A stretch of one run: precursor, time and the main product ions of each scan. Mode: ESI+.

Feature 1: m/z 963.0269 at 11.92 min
[935.690,120],
[934.639,200],
[864.560,97],
[863.567,216],
[850.514,406],
[849.577,999],
[792.528,65],
[750.483,149],
[737.481,66],
[736.463,190],
[637.371,162],
[624.369,69],
[623.379,213],
[609.366,62],
[566.365,75],
[510.391,90],
[467.325,61],
[453.368,85]

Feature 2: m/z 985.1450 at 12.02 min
[967.573,36],
[966.616,67],
[958.650,140],
[957.624,510],
[956.707,999],
[940.674,29],
[900.581,37],
[899.613,86],
[885.653,38],
[871.575,60],
[870.591,38],
[844.546,88],
[843.572,150],
[787.513,44],
[786.530,86],
[730.477,52],
[673.483,29],
[617.379,26]

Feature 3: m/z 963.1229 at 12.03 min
[935.616,106],
[934.708,227],
[864.593,57],
[863.611,151],
[850.548,421],
[849.553,999],
[792.473,89],
[751.472,56],
[750.443,163],
[737.477,112],
[736.445,195],
[637.407,139],
[624.402,63],
[623.398,245],
[609.274,55],
[566.292,56],
[510.321,61],
[354.244,55]

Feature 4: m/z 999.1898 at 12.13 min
[980.671,57],
[972.659,179],
[971.663,522],
[970.738,999],
[954.709,54],
[913.632,64],
[899.622,36],
[886.548,30],
[885.568,65],
[884.628,83],
[867.605,42],
[858.622,136],
[857.632,201],
[801.580,55],
[800.582,85],
[745.526,52],
[744.528,77],
[687.495,34]

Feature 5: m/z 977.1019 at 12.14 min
[971.586,55],
[970.589,68],
[949.648,79],
[948.675,169],
[864.566,377],
[863.591,999],
[806.587,82],
[751.485,59],
[750.528,225],
[722.539,73],
[693.472,45],
[638.381,78],
[637.361,248],
[623.426,95],
[580.422,98],
[510.327,95],
[467.389,63],
[354.292,86]

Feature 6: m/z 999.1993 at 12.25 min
[980.665,76],
[972.685,149],
[971.619,479],
[970.721,999],
[954.714,32],
[914.703,49],
[913.612,70],
[899.535,45],
[886.634,35],
[885.581,53],
[884.644,85],
[858.655,131],
[857.647,166],
[801.601,44],
[800.568,78],
[745.552,45],
[744.485,78],
[724.486,32]

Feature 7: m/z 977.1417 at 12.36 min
[949.642,90],
[948.735,182],
[864.553,443],
[863.573,999],
[807.537,45],
[806.540,65],
[751.488,77],
[750.505,357],
[722.458,57],
[693.543,42],
[638.417,114],
[637.401,272],
[623.417,103],
[581.449,44],
[580.395,96],
[510.324,112],
[467.338,102],
[354.247,95]

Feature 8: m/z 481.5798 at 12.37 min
[466.334,141],
[465.321,909],
[464.792,55],
[464.280,106],
[463.176,97],
[450.346,48],
[440.366,45],
[435.264,44],
[409.259,60],
[407.275,122],
[370.405,43],
[356.177,140],
[355.216,999],
[326.053,66],
[284.199,95],
[283.123,614],
[227.242,52],
[177.086,133]

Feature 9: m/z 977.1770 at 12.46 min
[949.707,69],
[948.710,88],
[864.565,464],
[863.553,999],
[806.622,45],
[751.439,93],
[750.497,271],
[722.455,83],
[693.403,40],
[638.399,51],
[637.384,215],
[624.414,35],
[623.288,101],
[580.259,48],
[524.335,40],
[510.311,80],
[467.383,80],
[354.248,69]

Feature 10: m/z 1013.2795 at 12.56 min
[994.624,46],
[986.708,163],
[985.691,476],
[984.726,999],
[928.655,36],
[927.660,43],
[913.536,59],
[900.659,39],
[899.654,64],
[898.672,33],
[872.640,122],
[871.615,150],
[815.599,41],
[814.554,44],
[758.562,35],
[744.502,51],
[701.504,40],
[631.375,40]

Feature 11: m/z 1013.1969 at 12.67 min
[994.741,60],
[986.669,355],
[985.677,598],
[984.716,999],
[927.690,77],
[914.636,35],
[913.521,39],
[900.578,37],
[899.644,85],
[898.557,64],
[872.608,104],
[871.601,180],
[815.565,43],
[814.589,45],
[800.541,41],
[759.522,34],
[758.510,48],
[744.547,68]

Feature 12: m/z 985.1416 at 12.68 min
[966.586,40],
[958.652,101],
[957.629,557],
[956.690,999],
[940.724,26],
[900.594,29],
[899.618,75],
[871.601,48],
[870.615,60],
[857.547,55],
[844.516,79],
[843.548,110],
[787.524,37],
[786.516,82],
[754.392,25],
[730.529,78],
[674.460,24],
[560.400,29]

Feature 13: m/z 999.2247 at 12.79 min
[981.677,42],
[980.690,45],
[972.698,174],
[971.660,534],
[970.685,999],
[954.742,30],
[914.650,24],
[913.599,64],
[885.567,54],
[884.634,71],
[868.601,28],
[858.611,87],
[857.612,146],
[801.539,68],
[800.606,72],
[744.441,56],
[724.414,23],
[574.351,29]

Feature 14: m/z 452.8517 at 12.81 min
[435.283,47],
[314.308,22],
[313.381,230],
[312.362,999],
[184.229,81],
[172.215,89]

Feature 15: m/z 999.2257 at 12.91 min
[981.670,30],
[980.696,48],
[972.669,120],
[971.666,491],
[970.683,999],
[913.639,80],
[899.562,30],
[886.613,29],
[885.593,64],
[884.625,92],
[858.590,90],
[857.622,183],
[801.569,30],
[800.504,64],
[745.523,37],
[744.484,66],
[687.520,37],
[560.404,28]

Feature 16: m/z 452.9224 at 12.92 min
[451.184,118],
[436.345,183],
[435.341,569],
[435.015,244],
[434.328,240],
[433.278,480],
[432.771,144],
[432.460,118],
[432.060,222],
[413.235,894],
[411.190,999],
[410.266,326],
[325.188,330],
[313.380,415],
[309.180,671],
[295.163,280],
[239.140,176],
[172.208,146]

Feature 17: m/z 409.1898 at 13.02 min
[392.283,94],
[391.289,644],
[390.166,127],
[382.291,210],
[381.278,999],
[363.226,97],
[361.221,87],
[339.120,110],
[337.156,178],
[325.223,301],
[295.208,206],
[285.129,272],
[284.153,185],
[283.172,239],
[267.144,106],
[265.180,161],
[249.162,109],
[239.085,83]

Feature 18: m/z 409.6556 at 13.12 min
[393.259,632],
[392.229,173],
[391.275,999],
[381.273,240],
[322.229,132],
[321.101,246],
[307.205,117],
[303.167,185],
[267.111,697],
[266.123,157],
[265.137,543],
[249.162,420],
[225.110,118],
[215.127,128],
[213.077,130],
[199.102,112],
[173.140,120],
[125.114,472]

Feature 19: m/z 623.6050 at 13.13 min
[615.211,32],
[614.821,115],
[605.296,32],
[587.331,41],
[513.179,77],
[512.207,300],
[511.239,999],
[510.226,38],
[506.263,28],
[502.773,64],
[494.251,35],
[493.265,33],
[492.318,30],
[481.254,30],
[477.243,55],
[463.263,31],
[407.345,28],
[357.280,28]

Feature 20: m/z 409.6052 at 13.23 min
[392.250,292],
[391.276,999],
[390.894,96],
[381.226,172],
[366.249,126],
[363.139,69],
[339.221,76],
[321.177,178],
[285.140,105],
[284.079,99],
[283.164,190],
[267.188,161],
[265.036,87],
[255.114,67],
[249.178,82],
[190.069,92],
[189.126,67],
[125.156,126]

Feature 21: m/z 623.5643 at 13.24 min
[605.339,27],
[603.387,31],
[593.253,84],
[578.299,20],
[513.229,125],
[512.224,190],
[511.208,743],
[509.218,40],
[495.211,78],
[494.236,304],
[493.231,999],
[491.352,24],
[481.252,66],
[477.272,57],
[475.208,46],
[432.247,21],
[431.257,87]

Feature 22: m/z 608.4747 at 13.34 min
[594.106,38],
[592.174,112],
[591.271,451],
[590.878,75],
[590.433,59],
[590.113,50],
[589.454,107],
[497.200,37],
[495.174,96],
[477.324,41],
[469.230,43],
[463.258,41],
[413.203,75],
[355.035,66],
[339.361,63],
[310.339,263],
[309.292,999],
[233.136,38]

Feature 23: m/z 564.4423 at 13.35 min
[554.799,37],
[554.297,38],
[548.229,169],
[547.274,999],
[546.423,56],
[545.437,50],
[459.278,39],
[453.234,121],
[452.162,58],
[451.295,35],
[433.309,78],
[396.374,55],
[325.401,136],
[324.343,588],
[310.304,243],
[309.272,654],
[241.260,62],
[226.120,51]

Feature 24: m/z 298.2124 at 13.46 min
[282.076,644],
[279.991,879],
[279.239,876],
[279.061,473],
[269.303,546],
[252.117,979],
[250.996,500],
[239.022,479],
[233.086,894],
[225.147,364],
[213.021,510],
[196.085,409],
[184.982,865],
[181.991,499],
[162.155,787],
[161.084,599],
[148.195,351],
[133.140,999]

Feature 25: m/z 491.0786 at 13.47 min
[483.255,476],
[482.749,706],
[481.740,362],
[475.439,244],
[475.027,251],
[474.415,172],
[474.226,353],
[473.301,916],
[472.236,294],
[471.275,306],
[447.230,175],
[446.307,210],
[426.198,168],
[398.678,235],
[379.191,276],
[377.256,999],
[375.319,255],
[297.239,250]

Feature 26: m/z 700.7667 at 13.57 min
[685.416,26],
[684.381,229],
[683.395,999],
[681.389,27],
[653.003,28],
[639.312,39],
[551.506,25],
[507.280,30],
[459.215,139],
[441.246,25],
[358.117,25],
[357.227,48],
[356.977,68],
[353.147,43],
[313.189,108],
[312.775,32],
[309.113,57],
[205.155,25]

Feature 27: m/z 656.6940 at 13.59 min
[640.345,239],
[639.362,999],
[595.330,37],
[551.355,46],
[463.392,30],
[415.196,107],
[357.302,78],
[353.173,21],
[313.276,57],
[313.051,31],
[309.128,42],
[221.136,36]

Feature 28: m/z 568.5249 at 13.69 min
[553.318,33],
[552.317,328],
[551.360,999],
[463.318,29],
[357.290,48],
[327.172,106],
[313.109,34],
[177.152,25]

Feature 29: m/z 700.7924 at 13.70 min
[685.415,117],
[684.442,366],
[683.439,999],
[682.918,151],
[682.526,98],
[682.258,193],
[675.384,97],
[672.211,92],
[664.349,124],
[595.370,89],
[570.356,102],
[542.235,84],
[503.153,101],
[475.263,168],
[461.094,97],
[459.329,216],
[357.252,103],
[356.982,99]

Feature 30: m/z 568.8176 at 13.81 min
[553.327,232],
[552.352,249],
[551.367,999],
[550.434,84],
[549.619,23],
[549.442,123],
[531.520,23],
[523.476,28],
[511.377,34],
[439.189,28],
[371.182,121],
[327.185,73],
[313.171,31],
[311.327,25],
[297.220,24],
[283.116,25],
[265.028,29],
[227.258,22]

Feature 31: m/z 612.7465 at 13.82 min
[596.404,235],
[595.406,999],
[594.362,177],
[578.984,270],
[562.932,396],
[555.353,150],
[500.172,654],
[499.838,340],
[455.213,498],
[445.048,160],
[437.195,147],
[415.264,294],
[356.047,170],
[355.012,405],
[307.293,177],
[283.270,340],
[255.225,202],
[223.057,160]

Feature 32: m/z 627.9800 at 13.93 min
[611.441,542],
[610.592,140],
[610.350,213],
[609.679,117],
[609.326,193],
[608.339,124],
[593.401,271],
[501.285,117],
[483.194,164],
[428.981,144],
[415.140,225],
[372.043,172],
[371.051,599],
[355.012,999],
[321.373,156],
[284.215,188],
[283.305,625],
[269.277,403]

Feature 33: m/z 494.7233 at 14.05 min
[484.556,29],
[479.024,30],
[478.244,73],
[477.325,136],
[477.089,47],
[476.798,43],
[476.253,62],
[475.243,206],
[469.850,41],
[449.299,28],
[439.245,37],
[355.084,22],
[298.372,123],
[283.083,97],
[272.273,35],
[271.317,205],
[270.329,999],
[242.289,61]

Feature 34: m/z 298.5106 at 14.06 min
[281.125,256],
[280.095,260],
[279.154,999],
[270.271,235],
[267.334,275],
[265.084,300],
[256.053,328],
[255.178,234],
[254.298,208],
[252.209,402],
[251.024,307],
[244.240,390],
[225.084,245],
[213.084,230],
[192.960,166],
[188.991,460],
[165.204,217],
[161.053,220]

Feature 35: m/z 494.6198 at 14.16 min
[485.397,146],
[479.426,130],
[479.208,187],
[478.315,485],
[477.303,999],
[476.374,644],
[475.300,581],
[454.290,223],
[453.217,367],
[450.177,182],
[449.354,500],
[425.217,222],
[381.208,209],
[298.264,163],
[295.048,156],
[283.143,782],
[271.280,299],
[210.081,123]

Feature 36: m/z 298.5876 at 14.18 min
[279.995,959],
[279.142,999],
[260.178,278],
[256.250,725],
[255.306,268],
[254.928,201],
[254.022,555],
[252.960,445],
[241.256,160],
[225.024,652],
[213.178,220],
[211.178,289],
[159.146,156],
[156.959,206],
[147.084,268],
[127.147,572],
[125.147,340],
[124.997,283]

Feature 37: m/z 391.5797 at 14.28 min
[377.261,222],
[376.233,511],
[322.217,208],
[321.194,469],
[320.161,178],
[307.137,453],
[306.168,171],
[303.134,183],
[290.158,206],
[289.130,999],
[268.220,151],
[267.191,503],
[263.184,411],
[249.167,253],
[227.157,178],
[225.124,164],
[199.179,222],
[177.147,804]

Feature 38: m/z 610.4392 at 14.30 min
[371.123,21],
[357.028,88],
[356.032,253],
[355.042,999],
[284.985,103],
[270.941,28],
[269.954,43],
[268.963,111]

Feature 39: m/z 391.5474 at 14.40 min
[376.272,369],
[375.316,296],
[373.274,144],
[333.273,296],
[321.200,413],
[307.162,334],
[293.136,248],
[289.167,376],
[278.972,341],
[275.185,306],
[268.149,174],
[267.111,184],
[263.181,262],
[251.009,174],
[249.123,134],
[177.145,360],
[167.028,146],
[149.029,999]

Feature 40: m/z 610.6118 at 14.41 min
[593.350,46],
[357.021,137],
[356.015,241],
[355.043,999],
[286.938,24],
[285.978,30],
[284.964,127],
[270.920,21],
[270.000,30],
[268.925,111]

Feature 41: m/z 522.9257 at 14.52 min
[513.334,58],
[507.340,284],
[506.314,129],
[505.312,424],
[504.242,290],
[503.328,129],
[465.393,59],
[461.291,65],
[427.241,57],
[312.306,55],
[299.360,197],
[298.341,999],
[297.109,52],
[296.331,53],
[283.116,47],
[271.340,67],
[270.315,949],
[269.232,138]

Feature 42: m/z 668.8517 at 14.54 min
[652.287,167],
[651.329,245],
[650.550,135],
[649.424,196],
[634.357,97],
[633.450,109],
[631.399,191],
[629.434,126],
[622.313,137],
[595.506,167],
[594.354,243],
[593.381,899],
[325.275,303],
[312.281,425],
[311.355,999],
[309.290,101],
[284.223,140],
[283.320,854]

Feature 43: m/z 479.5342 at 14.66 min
[470.118,67],
[463.388,543],
[462.449,67],
[462.246,308],
[461.826,63],
[461.355,999],
[460.400,87],
[443.474,62],
[435.286,63],
[435.125,68],
[434.236,114],
[433.221,86],
[394.353,80],
[294.366,67],
[239.002,100],
[229.209,61],
[197.089,351],
[194.084,66]

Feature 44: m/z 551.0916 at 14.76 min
[535.357,999],
[534.739,42],
[299.351,116],
[296.359,21],
[283.139,62]

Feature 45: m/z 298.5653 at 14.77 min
[280.174,855],
[279.246,999],
[279.042,253],
[278.741,295],
[268.272,592],
[267.178,284],
[252.992,542],
[252.776,303],
[250.866,280],
[242.231,707],
[228.866,413],
[225.835,293],
[215.209,450],
[180.116,214],
[175.053,321],
[155.022,211],
[147.053,315],
[129.022,374]

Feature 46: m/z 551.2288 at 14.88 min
[535.384,820],
[534.819,53],
[534.479,26],
[533.331,39],
[532.245,47],
[531.558,33],
[507.167,55],
[489.289,30],
[483.251,28],
[439.199,50],
[425.294,48],
[419.174,43],
[385.384,36],
[341.165,45],
[300.225,26],
[299.345,147],
[298.352,999],
[283.205,63]

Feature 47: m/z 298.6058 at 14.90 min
[282.244,823],
[281.085,881],
[280.309,373],
[279.064,538],
[278.178,455],
[268.147,999],
[265.084,574],
[261.116,414],
[254.093,802],
[252.876,422],
[242.115,381],
[240.209,492],
[239.178,656],
[237.959,859],
[226.146,419],
[225.178,509],
[209.991,769],
[161.116,790]

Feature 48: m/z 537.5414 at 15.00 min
[521.446,104],
[521.270,215],
[521.038,134],
[520.460,226],
[519.463,129],
[519.204,171],
[518.878,68],
[518.185,83],
[502.864,69],
[493.200,80],
[492.337,104],
[491.341,247],
[477.334,81],
[401.285,663],
[269.260,69],
[255.100,999],
[221.070,71],
[213.085,78]

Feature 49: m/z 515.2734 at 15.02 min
[513.274,53],
[499.265,79],
[498.348,61],
[497.309,138],
[496.909,54],
[496.300,236],
[471.265,154],
[469.305,86],
[468.842,42],
[459.263,50],
[423.415,49],
[401.197,46],
[371.157,45],
[328.197,112],
[327.225,93],
[324.281,164],
[323.326,999],
[289.081,41]

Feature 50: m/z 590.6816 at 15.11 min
[574.229,212],
[573.833,83],
[573.246,932],
[571.534,37],
[381.289,24],
[324.290,274],
[323.325,999]

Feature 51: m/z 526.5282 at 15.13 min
[510.309,211],
[509.907,31],
[509.332,999],
[508.460,115],
[508.119,44],
[507.359,125],
[491.336,61],
[415.209,45],
[400.214,119],
[399.219,441],
[328.173,100],
[327.160,973],
[283.268,56],
[271.175,35],
[255.167,47],
[221.110,48],
[183.170,31],
[177.089,35]

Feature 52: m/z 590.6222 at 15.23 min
[574.405,70],
[574.182,182],
[573.233,845],
[572.393,102],
[571.478,31],
[324.308,240],
[323.326,999],
[284.229,26],
[283.258,48],
[256.226,22],
[255.217,71],
[241.208,26],
[233.041,20],
[175.059,23]

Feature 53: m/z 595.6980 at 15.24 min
[586.056,24],
[585.244,28],
[579.400,63],
[578.497,33],
[577.373,78],
[576.450,55],
[549.399,27],
[547.272,20],
[509.247,21],
[433.162,43],
[354.118,27],
[314.171,158],
[313.158,999],
[271.117,142],
[256.088,27],
[255.127,308]

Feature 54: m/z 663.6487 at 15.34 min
[608.270,302],
[607.684,31],
[607.301,999],
[553.295,47],
[552.286,446],
[551.284,916],
[497.223,20],
[496.269,189],
[495.277,281],
[490.379,30],
[489.348,47]

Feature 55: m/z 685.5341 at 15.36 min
[669.356,177],
[668.259,324],
[667.136,305],
[666.432,518],
[665.913,399],
[665.463,192],
[613.523,172],
[515.379,999],
[493.437,228],
[430.303,320],
[429.936,374],
[429.042,336],
[405.116,224],
[393.660,180],
[387.116,310],
[367.147,171],
[357.341,195],
[298.881,236]

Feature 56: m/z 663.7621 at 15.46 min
[608.277,277],
[607.293,999],
[553.292,51],
[552.275,372],
[551.327,790],
[497.254,33],
[496.260,196],
[495.255,265]

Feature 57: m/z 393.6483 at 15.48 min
[377.365,42],
[375.249,42],
[336.142,38],
[335.271,95],
[323.196,44],
[309.197,45],
[283.126,42],
[269.176,467],
[268.162,999],
[267.089,243],
[253.221,40],
[251.186,111],
[227.126,55],
[211.171,85],
[200.131,32],
[199.077,47],
[183.093,42],
[132.091,33]

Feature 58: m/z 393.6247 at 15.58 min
[377.294,168],
[375.271,77],
[336.352,46],
[335.240,146],
[323.189,41],
[309.227,38],
[297.196,44],
[283.193,66],
[270.157,52],
[269.183,361],
[268.138,999],
[267.151,247],
[251.147,64],
[215.127,36],
[213.088,42],
[211.191,67],
[199.048,86],
[195.025,66]

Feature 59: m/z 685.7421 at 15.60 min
[683.416,198],
[669.204,240],
[668.358,328],
[666.692,236],
[616.356,226],
[566.273,178],
[515.396,519],
[514.366,188],
[496.268,276],
[489.325,264],
[431.159,291],
[430.014,283],
[429.056,999],
[416.928,207],
[410.329,199],
[386.332,195],
[360.803,182],
[355.021,416]

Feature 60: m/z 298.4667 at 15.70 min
[278.189,689],
[263.084,255],
[254.315,999],
[253.156,350],
[252.802,289],
[245.212,445],
[240.226,388],
[233.177,263],
[218.959,445],
[192.084,247],
[187.051,231],
[179.053,506],
[177.115,524],
[167.209,454],
[158.084,548],
[140.178,226],
[109.090,519],
[103.116,441]

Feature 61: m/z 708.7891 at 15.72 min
[691.426,51],
[690.417,93],
[690.072,61],
[689.275,217],
[688.808,59],
[688.553,29],
[664.358,319],
[663.394,999],
[662.976,30],
[608.318,159],
[607.323,283],
[552.390,31],
[551.275,30],
[382.291,32],
[381.415,32],
[324.325,48],
[323.309,259],
[283.339,28]

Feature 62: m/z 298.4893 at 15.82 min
[280.182,407],
[279.313,168],
[279.054,354],
[268.297,999],
[264.084,290],
[263.043,614],
[254.272,448],
[253.147,237],
[225.178,192],
[208.991,547],
[195.084,409],
[184.082,101],
[180.053,609],
[170.089,121],
[161.204,390],
[147.053,136],
[137.068,190],
[132.927,112]

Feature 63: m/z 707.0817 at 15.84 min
[690.261,65],
[689.247,705],
[688.731,147],
[688.041,51],
[663.327,465],
[607.292,471],
[551.175,170],
[439.166,53],
[381.353,155],
[365.399,57],
[363.376,142],
[325.307,57],
[324.308,293],
[323.300,999],
[292.191,49],
[291.080,69],
[255.128,44],
[233.152,93]

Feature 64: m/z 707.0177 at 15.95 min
[702.471,86],
[701.371,115],
[690.408,97],
[690.145,65],
[689.273,594],
[688.589,192],
[663.374,345],
[639.409,104],
[607.313,452],
[587.245,60],
[551.308,116],
[381.269,85],
[365.360,69],
[363.244,79],
[324.299,298],
[323.299,999],
[291.175,78],
[233.129,100]

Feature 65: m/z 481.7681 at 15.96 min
[466.352,162],
[465.974,58],
[465.276,999],
[464.365,43],
[463.384,182],
[462.382,65],
[453.306,46],
[357.252,37],
[356.228,229],
[355.185,961],
[326.276,44],
[325.192,180],
[284.204,53],
[283.106,635],
[271.111,47],
[227.230,38],
[226.127,37],
[177.038,46]

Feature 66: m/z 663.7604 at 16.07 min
[609.293,25],
[608.268,264],
[607.750,22],
[607.313,999],
[553.321,57],
[552.273,310],
[551.282,794],
[543.368,39],
[497.240,40],
[496.305,166],
[495.243,269],
[297.275,50],
[283.320,24]

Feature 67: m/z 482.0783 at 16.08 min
[466.318,170],
[465.308,999],
[464.359,59],
[463.389,132],
[462.415,22],
[399.213,22],
[356.266,41],
[355.181,98],
[284.131,54],
[283.139,628],
[239.029,20],
[177.004,46]

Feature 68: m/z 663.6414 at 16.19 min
[650.924,35],
[647.430,24],
[608.307,256],
[607.308,999],
[606.797,23],
[553.901,22],
[553.316,40],
[552.318,347],
[551.272,889],
[549.339,28],
[543.465,57],
[496.267,198],
[495.241,251],
[331.213,23],
[297.360,25],
[291.158,32],
[283.262,45],
[233.196,41]

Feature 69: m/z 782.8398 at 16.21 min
[773.680,336],
[772.681,375],
[770.925,439],
[757.882,273],
[751.397,302],
[741.464,439],
[738.325,267],
[734.962,256],
[718.475,279],
[632.386,302],
[620.407,287],
[611.301,272],
[590.595,283],
[525.383,301],
[504.258,999],
[461.035,303],
[439.296,431],
[273.088,268]

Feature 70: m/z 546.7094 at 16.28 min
[531.235,30],
[530.941,29],
[530.282,195],
[529.887,46],
[529.300,988],
[528.454,68],
[503.298,24],
[350.297,27],
[311.227,24],
[298.357,65],
[297.262,214],
[284.290,34],
[283.224,125],
[256.220,189],
[255.228,999],
[227.273,58],
[221.132,25],
[199.151,40]

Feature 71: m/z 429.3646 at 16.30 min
[427.426,33],
[413.224,30],
[412.196,340],
[411.270,83],
[410.312,55],
[409.304,38],
[394.203,30],
[392.236,21],
[382.803,23],
[312.333,50],
[311.313,999],
[310.244,147],
[309.285,725],
[300.348,23],
[267.224,25],
[225.115,20]

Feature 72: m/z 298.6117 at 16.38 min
[282.178,340],
[281.023,999],
[279.959,515],
[279.335,179],
[263.229,253],
[255.241,390],
[251.003,384],
[239.053,188],
[238.210,227],
[225.084,188],
[211.115,150],
[193.084,160],
[175.212,250],
[150.053,276],
[145.053,159],
[142.022,248],
[133.053,450],
[112.874,365]

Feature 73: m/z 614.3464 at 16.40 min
[598.306,207],
[597.320,755],
[596.454,99],
[595.409,102],
[595.101,79],
[578.382,211],
[577.379,428],
[519.402,101],
[416.185,82],
[415.178,999],
[371.114,94],
[358.049,173],
[357.023,251],
[356.035,131],
[315.175,100],
[309.301,579],
[308.269,85],
[281.275,106]

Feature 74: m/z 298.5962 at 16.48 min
[281.130,768],
[279.303,204],
[268.334,335],
[263.116,351],
[261.178,385],
[252.985,556],
[242.271,172],
[239.164,999],
[235.235,89],
[225.772,241],
[225.181,282],
[212.147,421],
[208.986,50],
[184.209,388],
[166.209,466],
[163.990,376],
[155.053,243],
[121.147,166]

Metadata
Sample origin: Fungi
Acquired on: amaZon X
Preparation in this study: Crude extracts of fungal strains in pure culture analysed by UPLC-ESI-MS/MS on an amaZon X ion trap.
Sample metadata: setting: root endosphere isolate; material: crude extract of pure fungal culture; method: UPLC-ESI-MS/MS, amaZon X
Data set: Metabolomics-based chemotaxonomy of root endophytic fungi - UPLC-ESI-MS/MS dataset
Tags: Endophytes, Fungi
